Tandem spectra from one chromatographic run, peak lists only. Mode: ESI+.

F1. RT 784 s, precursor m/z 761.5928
- 265.109 [19]
- 274.142 [18]
- 320.146 [15]
- 321.149 [21]
- 697.517 [15]
- 698.524 [13]
- 757.542 [100]
- 758.547 [69]
- 759.556 [33]
- 761.591 [58]

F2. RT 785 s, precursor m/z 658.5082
- 179.071 [10]
- 207.066 [27]
- 225.076 [83]
- 434.249 [10]
- 489.320 [25]
- 546.378 [26]
- 547.376 [10]
- 549.339 [18]
- 601.443 [16]
- 658.503 [100]

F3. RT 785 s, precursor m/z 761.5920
- 265.111 [18]
- 320.154 [17]
- 321.154 [16]
- 585.398 [23]
- 645.410 [25]
- 697.520 [27]
- 757.543 [100]
- 758.544 [79]
- 759.579 [41]
- 761.581 [87]

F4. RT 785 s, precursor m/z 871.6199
- 146.121 [33]
- 219.201 [26]
- 592.269 [23]
- 595.330 [100]
- 596.328 [52]
- 621.361 [52]
- 731.512 [67]
- 868.561 [42]
- 869.587 [30]
- 871.614 [62]

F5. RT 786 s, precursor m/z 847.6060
- 118.121 [13]
- 146.117 [11]
- 371.097 [11]
- 504.245 [13]
- 783.589 [12]
- 843.598 [33]
- 844.612 [29]
- 844.711 [12]
- 845.599 [100]
- 847.600 [86]

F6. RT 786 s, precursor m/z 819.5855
- 227.059 [4]
- 305.143 [5]
- 345.215 [6]
- 495.267 [6]
- 535.274 [7]
- 775.552 [6]
- 801.564 [11]
- 816.576 [6]
- 817.580 [10]
- 819.574 [100]

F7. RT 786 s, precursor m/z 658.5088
- 207.063 [40]
- 225.076 [100]
- 467.343 [18]
- 489.321 [34]
- 546.374 [26]
- 549.341 [38]
- 601.444 [24]
- 655.501 [24]
- 656.491 [19]
- 658.499 [86]

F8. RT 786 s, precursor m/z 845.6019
- 346.164 [24]
- 503.243 [17]
- 565.246 [20]
- 722.527 [14]
- 783.577 [21]
- 827.591 [16]
- 842.578 [50]
- 842.695 [23]
- 843.596 [88]
- 845.594 [100]

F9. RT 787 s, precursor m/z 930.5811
- 323.113 [8]
- 503.244 [100]
- 504.246 [30]
- 520.254 [9]
- 607.254 [29]
- 608.256 [10]
- 885.545 [13]
- 928.620 [19]
- 928.702 [12]
- 930.569 [26]

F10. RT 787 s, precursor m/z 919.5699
- 565.243 [23]
- 566.250 [29]
- 583.253 [26]
- 625.265 [100]
- 626.272 [66]
- 642.268 [31]
- 643.276 [47]
- 644.280 [29]
- 917.577 [28]
- 919.560 [23]

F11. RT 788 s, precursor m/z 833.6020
- 278.080 [1]
- 552.269 [3]
- 553.277 [4]
- 554.283 [3]
- 596.332 [2]
- 789.568 [2]
- 829.578 [2]
- 830.575 [4]
- 831.583 [7]
- 833.595 [100]

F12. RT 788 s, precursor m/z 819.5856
- 146.113 [3]
- 537.280 [4]
- 775.546 [6]
- 801.574 [11]
- 802.562 [9]
- 815.570 [4]
- 816.578 [5]
- 817.438 [3]
- 817.586 [7]
- 819.575 [100]

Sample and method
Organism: Cyanobacteria
MS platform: maXis
Preparation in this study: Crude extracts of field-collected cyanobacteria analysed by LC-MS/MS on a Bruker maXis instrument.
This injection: material: field-collected marine cyanobacteria crude extract; method: maXis LC-MS/MS
Data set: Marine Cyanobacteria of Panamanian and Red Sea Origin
